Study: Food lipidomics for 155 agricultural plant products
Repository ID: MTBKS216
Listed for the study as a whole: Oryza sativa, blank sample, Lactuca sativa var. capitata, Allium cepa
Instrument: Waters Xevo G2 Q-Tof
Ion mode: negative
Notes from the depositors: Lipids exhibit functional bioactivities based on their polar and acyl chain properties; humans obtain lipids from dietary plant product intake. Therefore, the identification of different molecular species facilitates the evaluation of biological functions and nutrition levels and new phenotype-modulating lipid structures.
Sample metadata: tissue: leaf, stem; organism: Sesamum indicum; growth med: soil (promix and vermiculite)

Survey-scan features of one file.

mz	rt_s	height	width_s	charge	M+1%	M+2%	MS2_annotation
824.546	228	1.5e4	10	1	56	-	PC 36:5, C44H78NO8P [M+HCOO]-
745.505	228	1.3e4	6	-	-	-	PG 34:2, C40H75O10P [M-H]-
843.531	228	1.0e4	9	1	43	23
1521.029	228	4.1e3	8	-	-	-
838.544	228	1.2e3	11	-	-	-
683.468	230	9.9e3	8	1	42	-
738.500	230	2.3e3	9	-	-	-
959.597	232	7.8e4	8	1	54	19
719.488	232	6.5e4	8	1	43	-	C38H73O10P [M-H]-
795.527	232	1.5e4	6	1	46	15
1441.986	232	7.6e3	6	-	-	-
709.485	232	5.0e3	9	1	50	14
914.594	232	4.5e3	8	-	-	-
812.517	232	1.0e3	13	1	57	-
986.613	234	4.6e3	6	-	-	-
803.557	236	1.9e3	6	-	-	-
800.546	237	6.5e4	6	1	49	-	PC 34:3, C42H78NO8P [M+HCOO]-
721.503	237	6.4e4	6	1	42	12	PG 32:0, C38H75O10P [M-H]-
1445.017	237	2.8e3	4	-	-	-
741.528	237	1.8e3	12	1	27	-
712.494	239	4.6e4	7	-	-	-	PE 34:3, C39H72NO8P [M-H]-
821.543	239	3.2e4	7	1	55	14
1489.033	239	1.6e3	10	-	-	-
1500.042	239	1.5e3	14	-	-	-
383.349	239	1.0e3	8	-	-	-
840.558	239	9.9e2	24	-	-	-
826.562	241	3.1e4	10	1	47	14
685.483	241	1.2e4	8	1	41	-	C38H70O8P-
747.519	241	7.5e3	8	1	44	-
714.502	241	5.0e3	8	-	-	-
1462.007	241	1.3e3	12	-	-	-
766.536	241	1.2e3	11	1	48	-
1498.058	241	1.1e3	13	-	-	-
1516.053	241	7.5e2	8	-	-	-
739.515	243	1.4e4	9	-	-	-
962.615	245	4.8e3	5	-	-	-
686.481	245	2.5e3	13	-	-	-
776.553	245	1.9e3	7	1	45	-
847.559	246	9.5e3	5	-	-	-
711.497	246	2.6e3	11	-	-	-
659.468	246	2.3e3	9	1	41	-
776.542	246	2.1e3	10	1	41	-
864.547	246	1.7e3	8	1	43	-
852.574	246	1.6e3	11	-	-	-
849.562	246	1.2e3	8	1	32	-
688.494	246	7.4e2	6	-	-	-
764.526	248	2.1e3	5	1	53	-
773.530	248	1.2e3	10	-	-	-
852.590	248	1.0e3	21	-	-	-
735.520	248	9.5e2	9	-	-	-
871.565	248	1.9e3	5	-	-	-
1561.125	249	1.6e3	9	1	36	-
787.517	249	1.4e3	7	1	52	-
836.559	249	8.8e2	8	-	-	-
802.561	250	5.5e4	8	1	44	15
797.542	250	2.7e4	6	1	47	-
987.625	250	1.1e4	6	1	55	20
814.539	250	2.8e3	7	-	-	-
742.538	250	2.6e3	14	1	45	-
941.623	250	1.7e3	8	-	-	-
1555.098	250	8.6e2	6	1	124	-
747.520	251	8.3e3	8	1	44	-	PG 34:1, C40H77O10P [M-H]-
1467.048	251	2.6e3	10	1	65	-
1472.071	251	2.5e3	5	1	93	-
661.486	251	1.1e3	12	-	-	-
714.509	253	5.3e4	8	1	44	10	PE 34:2, C39H74NO8P [M-H]-
823.561	253	1.1e4	8	1	51	-
1493.067	253	1.3e3	7	-	-	-
687.500	255	3.4e3	8	-	-	-
1499.096	255	1.1e3	9	-	-	-
828.579	257	1.9e4	13	1	56	15
740.527	257	1.3e4	10	1	41	-	PE 36:3, C41H76NO8P [M-H]-
749.538	259	1.6e4	6	1	41	13	PG 34:0, C40H79O10P [M-H]-
841.544	259	1.0e3	11	-	-	-
842.578	259	7.4e2	23	-	-	-
178.841	260	2.1e3	9	-	-	-
967.509	260	1.5e3	10	-	-	-
180.839	260	1.3e3	19	-	-	-
176.843	261	1.2e3	26	-	-	-
822.593	262	2.1e3	7	1	61	-
713.516	262	1.7e3	7	-	-	-
768.550	262	1.4e3	9	-	-	-
832.621	263	7.5e3	5	1	42	13
786.614	263	6.6e3	5	1	44	16
778.565	263	4.9e3	7	1	46	-
854.595	263	2.6e3	7	1	62	-
801.568	263	1.4e3	8	-	-	-
989.635	263	9.8e2	8	-	-	-
789.533	263	7.8e2	6	-	-	-
799.562	265	8.2e3	5	-	-	-
766.542	265	3.5e3	7	1	48	-
816.571	265	2.2e3	8	-	-	-
801.553	265	1.9e3	10	-	-	-
804.579	266	1.8e4	14	1	41	14
931.495	267	9.7e2	4	-	-	-
951.517	268	2.6e5	6	1	76	43
716.526	268	7.7e3	7	1	42	-	PE 34:1, C39H76NO8P [M-H]-
965.534	268	6.5e3	6	-	-	-
968.515	268	4.1e3	6	1	68	-
967.535	268	3.4e3	6	-	-	-
989.548	268	1.2e3	6	-	-	-
999.537	268	1.0e3	7	-	-	-
992.534	268	8.0e2	10	-	-	-
995.545	270	2.0e4	7	1	83	45
814.605	270	9.0e3	11	-	-	-
825.577	270	4.1e3	9	1	63	-
1066.497	270	2.9e3	11	-	-	-
1002.544	270	7.2e2	7	-	-	-
928.590	272	3.4e3	10	-	-	-
851.593	274	1.4e3	6	1	35	-
695.474	274	1.1e3	12	-	-	-
740.537	274	9.2e2	10	-	-	-
1011.540	276	2.8e4	6	1	72	44
1028.533	276	1.0e3	12	-	-	-
1050.552	276	7.5e2	10	1	78	-
830.596	277	1.2e4	11	1	76	-	PC 36:2, C44H84NO8P [M+HCOO]-
742.544	277	8.6e3	5	1	37	14
1015.668	277	3.4e3	6	1	56	18
739.532	277	1.0e3	11	-	-	-
800.554	277	9.6e2	13	-	-	-
998.538	277	7.7e2	6	-	-	-
768.558	280	4.0e3	6	1	43	35
801.572	280	1.9e3	5	-	-	-
818.587	281	1.5e3	11	1	44	-
581.528	281	1.4e3	6	-	-	-
158.974	281	8.3e2	20	-	-	-
784.541	283	2.8e3	5	1	46	-
660.537	283	1.4e3	6	-	-	-
845.611	283	1.1e3	6	1	54	-
687.553	284	3.0e3	4	1	37	11
1065.493	284	2.6e3	4	1	77	54
990.535	284	2.4e3	6	1	47	47
624.564	284	1.6e3	6	-	-	-
625.560	284	1.2e3	4	-	-	-
943.489	284	1.1e3	5	-	-	-
941.495	284	9.3e2	4	-	-	-
989.545	284	9.1e2	5	-	-	-
951.517	285	5.3e4	5	1	70	45
670.559	285	1.7e3	5	1	66	-
965.537	285	1.6e3	6	1	57	38
968.514	285	2.1e3	5	1	98	-
829.611	285	1.5e3	9	-	-	-
827.590	285	1.4e3	7	-	-	-
782.618	285	1.2e3	7	-	-	-
768.557	287	6.2e3	8	1	54	-	PE 38:3, C43H80NO8P [M-H]-
912.605	287	8.4e2	8	-	-	-
860.650	289	3.5e4	6	1	52	17	C47H90NO12-
814.644	289	2.3e4	6	1	44	15
877.642	289	1.3e4	6	1	54	15
850.622	289	7.0e3	8	1	58	56	C46H89ClNO10-
974.628	289	5.5e3	7	1	67	24
899.664	289	2.4e3	6	1	49	-
1585.198	289	1.6e3	8	-	-	-
898.674	289	1.3e3	5	-	-	-
741.543	289	1.1e3	8	-	-	-
994.501	289	7.6e2	7	-	-	-
928.651	291	7.5e2	8	-	-	-
671.467	293	9.2e2	39	-	-	-
856.610	293	5.1e3	12	1	58	-
672.579	293	2.9e3	4	1	56	-
627.580	294	1.2e3	3	-	-	-
662.547	294	2.0e3	5	1	46	45
689.569	294	3.4e3	3	-	-	-
744.556	294	1.5e3	5	-	-	-
803.561	294	9.7e2	2	-	-	-
158.973	294	9.1e2	3	-	-	-
786.557	295	1.9e3	5	1	64	41
626.574	295	1.8e3	7	-	-	-
450.351	295	1.1e3	5	1	33	-
804.572	296	9.6e2	13	-	-	-
935.518	296	3.5e3	5	1	69	-
832.606	297	7.4e3	8	1	49	39	PC 36:1, C44H86NO8P [M+HCOO]-
701.571	297	7.6e2	5	1	59	-
684.578	297	7.3e2	6	-	-	-
842.635	298	1.4e4	5	1	54	21	C47H88NO11-
859.626	298	6.7e3	6	1	59	-
796.628	298	6.2e3	5	1	65	15
956.613	298	2.7e3	6	1	53	26
100.933	298	1.2e3	9	-	-	-
880.652	298	8.5e2	4	-	-	-
853.610	300	1.5e3	5	1	54	-
881.645	300	1.0e3	5	1	70	-
999.531	300	8.7e2	6	-	-	-
997.517	301	1.1e3	12	1	62	-
970.519	301	1.1e3	4	-	-	-
955.535	302	1.7e3	2	-	-	-
874.663	302	7.3e3	5	1	47	22
828.655	302	4.6e3	5	1	51	20
891.653	302	3.6e3	5	1	60	17
988.641	302	1.4e3	6	1	89	-
864.635	303	3.7e3	6	1	54	45
1600.233	303	7.7e2	3	-	-	-
782.572	304	8.1e2	5	-	-	-
770.571	305	9.9e3	6	1	49	16
953.528	305	4.2e3	8	1	80	51
180.839	305	1.2e3	4	-	-	-
967.545	305	8.6e2	6	1	95	-
969.522	307	3.2e3	12	1	77	48
800.564	308	8.8e2	4	-	-	-
858.623	308	5.7e3	8	-	-	-
